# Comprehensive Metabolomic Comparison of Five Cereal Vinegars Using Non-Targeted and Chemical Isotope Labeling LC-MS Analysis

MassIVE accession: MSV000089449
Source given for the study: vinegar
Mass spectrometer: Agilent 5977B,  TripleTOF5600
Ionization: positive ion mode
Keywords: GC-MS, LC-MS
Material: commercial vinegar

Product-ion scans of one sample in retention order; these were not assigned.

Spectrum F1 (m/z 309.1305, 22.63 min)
77.0406 / 80%; 81.0697 / 55%
93.0704 / 29%; 105.0759 / 63%
111.0799 / 48%; 119.0858 / 100%
129.0660 / 35%; 133.0988 / 35%
161.0905 / 78%; 165.0942 / 39%
167.0758 / 79%; 193.1260 / 42%
227.1779 / 46%

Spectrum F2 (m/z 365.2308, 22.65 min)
57.0358 / 40%; 200.9995 / 100%
208.1183 / 51%; 241.1148 / 55%
247.0446 / 83%; 291.1018 / 60%

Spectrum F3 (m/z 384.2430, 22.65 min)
93.0718 / 9%; 110.9562 / 10%
148.0748 / 11%; 180.1079 / 50%
181.0793 / 100%; 183.0116 / 50%
201.0356 / 26%; 209.0688 / 21%
209.0814 / 40%; 266.1184 / 45%
268.1332 / 76%; 282.0559 / 16%
296.1239 / 48%; 324.1284 / 67%
384.2434 / 18%

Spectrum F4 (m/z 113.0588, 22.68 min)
55.0555 / 8%; 55.9369 / 42%
67.0515 / 37%; 71.9305 / 100%
72.9352 / 24%; 72.9441 / 5%

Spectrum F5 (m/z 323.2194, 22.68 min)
81.0716 / 3%; 105.0687 / 14%
107.0847 / 7%; 136.1050 / 12%
187.1067 / 10%; 189.0809 / 10%
230.9244 / 16%; 269.2311 / 6%
323.2208 / 100%

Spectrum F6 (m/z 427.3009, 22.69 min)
86.0953 / 1%; 251.0962 / 6%
337.2351 / 14%; 355.2441 / 7%
427.2987 / 100%

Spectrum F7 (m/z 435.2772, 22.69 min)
81.0742 / 3%; 279.2349 / 74%
297.2427 / 100%

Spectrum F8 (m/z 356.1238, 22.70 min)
178.0795 / 23%; 180.0965 / 23%
182.0792 / 43%; 193.0622 / 24%
197.0947 / 42%; 208.0878 / 25%
221.0500 / 63%; 235.0783 / 59%
250.0601 / 61%; 253.0823 / 54%
265.0970 / 42%; 267.0562 / 21%
280.0708 / 21%; 281.0780 / 100%
291.0569 / 40%; 309.0846 / 22%
310.0777 / 68%; 325.0966 / 23%

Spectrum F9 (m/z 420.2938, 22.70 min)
69.0717 / 10%; 71.0883 / 10%
91.0562 / 11%; 109.1006 / 12%
149.0247 / 21%; 155.1045 / 22%
195.1247 / 33%; 277.2015 / 10%
277.2179 / 29%; 295.2192 / 100%

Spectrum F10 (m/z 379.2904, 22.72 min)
128.0594 / 7%; 177.0968 / 9%
344.2552 / 85%; 361.2895 / 100%

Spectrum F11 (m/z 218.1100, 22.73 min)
55.0549 / 2%; 55.9375 / 4%
70.0696 / 5%; 83.0447 / 5%
84.0807 / 10%; 84.0910 / 8%
84.9623 / 5%; 91.0589 / 2%
128.1078 / 4%; 138.0914 / 6%
156.0983 / 11%; 182.1183 / 7%
200.1275 / 100%

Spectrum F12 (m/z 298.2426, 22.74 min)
73.0501 / 9%; 74.0456 / 6%
81.0690 / 3%; 177.9891 / 19%
206.0064 / 10%; 206.0202 / 23%
208.0370 / 38%; 249.9885 / 53%
266.0087 / 11%; 266.0265 / 40%
282.0430 / 100%; 282.0555 / 38%

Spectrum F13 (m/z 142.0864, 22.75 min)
55.9381 / 67%; 56.9444 / 100%
70.0634 / 12%; 71.9296 / 4%
72.9367 / 34%; 97.9622 / 7%
100.9347 / 13%

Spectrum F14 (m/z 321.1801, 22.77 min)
72.0836 / 4%; 81.0748 / 9%
91.0556 / 5%; 132.0840 / 41%
134.0996 / 29%; 140.1494 / 54%
162.0790 / 52%; 162.0927 / 55%
247.0346 / 16%; 275.1794 / 84%
321.1821 / 100%

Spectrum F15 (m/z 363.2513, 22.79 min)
72.9403 / 4%; 251.0577 / 8%
363.2475 / 100%

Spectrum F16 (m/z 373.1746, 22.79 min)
73.0478 / 31%; 74.0478 / 11%
176.0177 / 12%; 180.0995 / 16%
180.9579 / 10%; 207.0221 / 19%
214.9241 / 10%; 224.9206 / 9%
250.9612 / 23%; 250.9899 / 18%
251.9637 / 15%; 252.9649 / 61%
267.0062 / 37%; 267.9928 / 27%
268.9962 / 100%; 283.0482 / 23%
356.1045 / 14%; 357.0719 / 58%

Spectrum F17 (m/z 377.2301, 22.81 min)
71.0931 / 21%; 156.8804 / 31%
163.9800 / 16%; 278.2152 / 10%
296.2301 / 100%

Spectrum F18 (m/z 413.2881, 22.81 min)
182.0126 / 36%; 189.0158 / 18%
301.1386 / 92%; 353.2370 / 100%

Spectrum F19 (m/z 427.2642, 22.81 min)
69.0711 / 1%; 86.0985 / 10%
105.0737 / 1%; 136.0744 / 7%
170.9820 / 7%; 234.1522 / 20%
237.0795 / 6%; 259.0521 / 2%
337.2296 / 5%; 351.1778 / 3%
381.1678 / 14%; 381.2450 / 5%
427.2662 / 100%

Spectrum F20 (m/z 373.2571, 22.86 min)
67.0547 / 8%; 73.0495 / 32%
75.0458 / 7%; 93.0759 / 6%
107.0833 / 5%; 224.9321 / 7%
250.9607 / 13%; 250.9777 / 8%
252.9651 / 35%; 266.9822 / 8%
267.0025 / 13%; 268.0034 / 33%
268.9952 / 100%; 270.9814 / 16%
283.0459 / 18%; 341.0361 / 7%
355.2029 / 9%; 357.0765 / 26%

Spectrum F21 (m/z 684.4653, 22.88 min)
73.0448 / 2%; 221.0703 / 2%
221.0844 / 13%; 266.9989 / 7%
281.0374 / 7%; 281.0577 / 17%
324.9915 / 13%; 325.2732 / 17%
341.0032 / 4%; 341.0208 / 26%
353.2259 / 100%; 354.2018 / 4%
354.2270 / 77%; 355.0701 / 29%
429.0876 / 62%; 429.1105 / 9%

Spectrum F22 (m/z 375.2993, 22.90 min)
67.0627 / 24%; 81.0710 / 10%
86.0988 / 25%; 109.0978 / 11%
116.0728 / 18%; 120.0736 / 9%
145.0628 / 10%; 231.0964 / 21%
231.1067 / 12%; 239.0879 / 17%
243.0874 / 57%; 252.9501 / 17%
271.0020 / 9%; 337.1781 / 20%
344.2440 / 15%; 357.1752 / 15%
357.1884 / 39%; 375.3012 / 100%

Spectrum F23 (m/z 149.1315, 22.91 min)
53.0037 / 8%; 55.9328 / 24%
59.0506 / 25%; 60.9892 / 4%
65.0399 / 100%; 65.0555 / 13%
71.9304 / 14%; 72.9391 / 25%
77.0394 / 38%; 79.0532 / 19%
121.0284 / 24%; 147.0909 / 20%

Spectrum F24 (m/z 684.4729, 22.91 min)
73.0472 / 3%; 207.0360 / 16%
221.0842 / 28%; 266.9901 / 12%
281.0449 / 21%; 340.9962 / 17%
341.0265 / 33%; 353.2227 / 100%
354.2369 / 53%; 355.0724 / 14%
400.9604 / 11%; 429.0789 / 22%
429.1065 / 45%

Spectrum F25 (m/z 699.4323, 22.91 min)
225.0902 / 3%; 237.0617 / 6%
351.1784 / 5%; 351.1888 / 15%
369.1958 / 100%

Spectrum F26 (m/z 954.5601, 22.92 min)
217.1235 / 8%; 217.1418 / 13%
245.1364 / 5%; 330.2239 / 6%
358.1973 / 7%; 373.2461 / 9%
407.2614 / 7%; 486.2750 / 12%
554.3384 / 33%; 582.2929 / 25%
582.3455 / 8%; 600.3193 / 11%
617.3621 / 100%; 617.3976 / 26%
695.3992 / 94%; 823.4350 / 34%
823.4714 / 39%; 954.5529 / 40%

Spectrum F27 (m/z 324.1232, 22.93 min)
77.0413 / 24%; 84.9617 / 8%
101.0615 / 8%; 103.0533 / 21%
105.0636 / 17%; 131.0453 / 12%
131.0556 / 9%; 149.0200 / 28%
165.0824 / 11%; 193.0946 / 9%
201.0392 / 23%; 217.0814 / 25%
232.1068 / 25%; 259.1009 / 13%
260.1117 / 10%; 278.1173 / 100%
279.0795 / 7%; 279.0924 / 48%

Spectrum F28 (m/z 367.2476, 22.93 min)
55.0539 / 10%; 91.0526 / 49%
117.0738 / 42%; 191.0644 / 53%
193.0024 / 55%; 241.0491 / 40%
241.0666 / 100%; 251.1664 / 82%

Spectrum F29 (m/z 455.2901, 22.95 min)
55.0576 / 4%; 72.0848 / 1%
88.0806 / 9%; 96.0449 / 3%
149.0950 / 10%; 230.1240 / 4%
297.1437 / 10%; 332.2053 / 10%
360.2525 / 38%; 397.1109 / 6%
455.2942 / 100%

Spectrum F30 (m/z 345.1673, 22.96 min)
69.0384 / 3%; 144.0736 / 11%
151.0574 / 12%; 152.0616 / 12%
159.0883 / 100%; 168.0597 / 4%
173.1026 / 34%; 175.1492 / 4%
263.0702 / 15%; 288.1840 / 42%
313.0302 / 17%; 327.2337 / 97%
345.1638 / 28%

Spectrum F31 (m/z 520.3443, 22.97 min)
73.0483 / 9%; 149.1296 / 6%
161.0982 / 13%; 179.1013 / 6%
181.1179 / 10%; 245.2181 / 9%
281.0533 / 9%; 282.0374 / 6%
282.0510 / 16%; 287.2234 / 17%
287.2385 / 19%; 305.2321 / 8%
305.2418 / 6%; 305.2537 / 42%
323.2282 / 15%; 323.2609 / 100%
327.9724 / 13%; 341.2713 / 7%

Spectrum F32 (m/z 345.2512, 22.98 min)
158.0831 / 7%; 159.0919 / 33%
172.0949 / 7%; 173.1045 / 5%
185.1080 / 6%; 288.1796 / 40%
313.0353 / 7%; 327.2487 / 38%
345.2526 / 100%

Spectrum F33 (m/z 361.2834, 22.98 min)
121.0711 / 10%; 136.1005 / 6%
137.1058 / 15%; 148.0982 / 6%
150.1066 / 4%; 159.0917 / 1%
161.1104 / 3%; 233.2023 / 4%
305.2132 / 4%; 315.0210 / 6%
343.2690 / 15%; 361.2809 / 100%

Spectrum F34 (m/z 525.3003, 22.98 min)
351.1894 / 3%; 525.2971 / 100%

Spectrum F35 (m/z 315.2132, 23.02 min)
71.0902 / 8%; 80.0652 / 18%
84.9619 / 83%; 95.0886 / 29%
109.1022 / 52%; 130.0774 / 23%
159.1184 / 75%; 162.1331 / 25%
225.0529 / 30%; 279.2028 / 100%
279.2263 / 50%; 297.2431 / 34%

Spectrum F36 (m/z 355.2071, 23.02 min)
73.0511 / 26%; 73.0580 / 7%
91.0577 / 38%; 152.0547 / 32%
189.0063 / 6%; 196.0843 / 24%
250.9707 / 80%; 253.1186 / 28%
266.9976 / 100%; 319.1852 / 8%
337.1748 / 36%; 337.2021 / 56%
355.2104 / 21%

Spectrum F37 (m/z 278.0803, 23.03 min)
120.0795 / 29%; 120.0846 / 5%
151.0565 / 12%; 176.0692 / 26%
177.0661 / 26%; 178.0797 / 64%
203.0786 / 100%; 204.0828 / 83%
204.0944 / 14%; 205.0881 / 28%
219.1681 / 29%; 232.0765 / 37%
234.0932 / 15%; 235.1037 / 22%
278.0785 / 40%

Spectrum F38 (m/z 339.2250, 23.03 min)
56.9708 / 5%; 81.0665 / 34%
128.0572 / 14%; 138.0537 / 100%
154.1260 / 23%; 198.1458 / 27%

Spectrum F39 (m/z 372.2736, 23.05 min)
73.0480 / 28%; 74.0502 / 15%
179.9642 / 5%; 223.9426 / 6%
234.1384 / 7%; 248.9898 / 11%
249.9797 / 17%; 250.9728 / 17%
251.9644 / 38%; 265.0113 / 11%
266.0266 / 9%; 266.9929 / 30%
267.0081 / 12%; 267.9982 / 100%
282.0372 / 5%; 282.0495 / 14%
356.0584 / 23%; 356.0778 / 25%

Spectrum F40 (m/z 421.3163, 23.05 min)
79.0551 / 4%; 109.1074 / 5%
161.1382 / 6%; 253.0526 / 62%
349.1539 / 16%; 367.1483 / 100%

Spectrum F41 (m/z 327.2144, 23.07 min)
77.0407 / 25%; 80.9746 / 14%
98.9853 / 100%; 99.0851 / 12%
129.0733 / 7%; 135.1186 / 14%
151.0596 / 15%; 152.0616 / 74%
153.0705 / 44%; 173.1305 / 12%
174.9988 / 8%; 178.0815 / 17%
208.0503 / 13%; 215.0296 / 55%
226.0786 / 9%; 229.1136 / 28%
233.0276 / 9%; 251.0494 / 59%

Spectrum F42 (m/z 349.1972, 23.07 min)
91.0543 / 1%; 141.0682 / 3%
148.9408 / 7%; 170.1279 / 2%
278.2169 / 8%; 278.2274 / 17%
284.8527 / 2%; 296.2184 / 13%
296.2346 / 40%; 296.2462 / 12%
349.2008 / 100%

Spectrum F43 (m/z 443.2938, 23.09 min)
70.0687 / 91%; 337.1978 / 100%

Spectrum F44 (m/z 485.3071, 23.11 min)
95.0503 / 5%; 95.0572 / 11%
109.0631 / 100%; 175.1155 / 7%
209.1979 / 8%; 305.2412 / 10%

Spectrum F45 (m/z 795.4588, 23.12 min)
84.0846 / 7%; 173.0948 / 4%
175.1100 / 3%; 183.1499 / 8%
211.1534 / 7%; 312.1573 / 71%
383.2221 / 5%; 385.2429 / 36%
411.2238 / 100%; 706.3630 / 19%
706.4021 / 83%

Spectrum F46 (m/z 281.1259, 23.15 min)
73.0502 / 13%; 107.0825 / 5%
150.0239 / 45%; 151.0316 / 100%
248.9906 / 16%; 265.0215 / 48%

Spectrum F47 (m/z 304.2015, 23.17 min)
69.0691 / 13%; 80.0471 / 14%
85.0639 / 4%; 113.0567 / 12%
136.1111 / 73%; 172.8618 / 82%
203.1519 / 100%; 231.1599 / 44%
262.1370 / 50%

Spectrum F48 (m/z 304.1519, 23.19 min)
56.9693 / 13%; 80.0552 / 6%
128.8725 / 6%; 136.1197 / 16%
172.8664 / 35%; 203.1525 / 75%
231.1390 / 5%; 231.1551 / 21%
258.1390 / 11%; 304.1522 / 100%

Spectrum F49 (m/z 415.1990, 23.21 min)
123.0125 / 5%; 167.0430 / 2%
181.0533 / 3%; 195.0582 / 9%
211.0676 / 25%; 221.0486 / 5%
223.0606 / 2%; 223.0775 / 8%
225.0844 / 2%; 237.0615 / 4%
237.0739 / 5%; 237.0891 / 5%
239.0681 / 2%; 240.0620 / 2%
351.1648 / 15%; 351.1852 / 19%
369.1890 / 100%

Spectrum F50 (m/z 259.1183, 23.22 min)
53.0457 / 5%; 55.9414 / 11%
56.9676 / 8%; 68.0535 / 13%
80.0518 / 61%; 91.0585 / 8%
94.0669 / 10%; 108.0430 / 11%
108.0844 / 7%; 120.0773 / 15%
127.8655 / 16%; 136.1153 / 76%
146.0604 / 4%; 157.9836 / 9%
171.8560 / 9%; 185.1235 / 19%
203.1537 / 100%; 231.1420 / 21%

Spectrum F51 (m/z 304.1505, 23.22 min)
72.9392 / 17%; 111.1124 / 4%
113.0529 / 24%; 162.0889 / 5%
172.8565 / 27%; 174.8811 / 22%
203.1472 / 32%; 231.1591 / 12%
304.1461 / 100%

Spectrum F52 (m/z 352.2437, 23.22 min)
133.0679 / 4%; 134.0922 / 11%
162.0907 / 4%; 164.1084 / 16%
172.0661 / 4%; 181.0971 / 25%
188.0672 / 17%; 192.8780 / 17%
206.1219 / 22%; 208.0960 / 9%
216.1333 / 13%; 282.1484 / 15%
282.1632 / 29%; 306.2172 / 11%
316.2116 / 5%; 316.2313 / 22%
334.2304 / 100%; 334.2573 / 17%

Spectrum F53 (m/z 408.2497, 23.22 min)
132.0791 / 42%; 133.0972 / 10%
149.0231 / 33%; 150.0624 / 22%
150.0871 / 100%; 178.0833 / 60%
197.0437 / 51%; 221.1687 / 13%
390.2729 / 36%

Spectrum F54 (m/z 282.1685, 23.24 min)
68.0545 / 21%; 80.0523 / 35%
97.0662 / 4%; 136.1091 / 100%
146.0955 / 10%; 164.1016 / 25%
164.1130 / 5%; 167.0731 / 39%
168.0773 / 50%; 168.0925 / 17%
182.1110 / 26%; 212.1423 / 47%
238.1526 / 13%; 266.0115 / 14%

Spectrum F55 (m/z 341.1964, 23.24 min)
91.0515 / 30%; 109.0602 / 32%
119.0812 / 34%; 119.0877 / 11%
152.0598 / 38%; 153.0699 / 26%
165.0680 / 99%; 167.0831 / 100%
168.0583 / 40%; 171.0799 / 54%
181.0657 / 28%; 215.0166 / 91%
229.0420 / 31%; 247.0481 / 32%

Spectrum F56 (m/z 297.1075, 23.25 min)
73.0489 / 10%; 165.0668 / 8%
176.0640 / 8%; 176.9834 / 11%
179.0034 / 9%; 191.0019 / 31%
192.9785 / 6%; 194.0657 / 10%
205.0197 / 24%; 207.0316 / 21%
211.0750 / 5%; 222.0652 / 22%
237.0954 / 17%; 248.9886 / 71%
251.0631 / 6%; 265.0210 / 65%
265.0802 / 6%; 281.0536 / 100%

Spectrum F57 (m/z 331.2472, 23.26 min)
67.0615 / 5%; 80.9770 / 12%
91.0603 / 13%; 98.9810 / 100%
98.9900 / 30%; 105.0709 / 7%
241.1906 / 10%; 295.0280 / 23%
313.0401 / 95%; 313.2586 / 24%

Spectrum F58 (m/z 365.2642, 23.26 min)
86.0972 / 39%; 174.0824 / 28%
249.0697 / 100%

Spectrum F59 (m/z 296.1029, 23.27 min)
139.0529 / 9%; 149.0286 / 16%
164.0636 / 20%; 165.0678 / 34%
181.0638 / 18%; 192.0546 / 18%
193.0588 / 11%; 201.0686 / 6%
220.0542 / 21%; 221.0586 / 50%
225.0979 / 32%; 235.0698 / 33%
249.0588 / 9%; 263.0566 / 12%
263.0702 / 9%; 278.2275 / 9%
281.0886 / 11%; 296.1033 / 100%

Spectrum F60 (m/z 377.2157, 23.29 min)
296.2279 / 100%
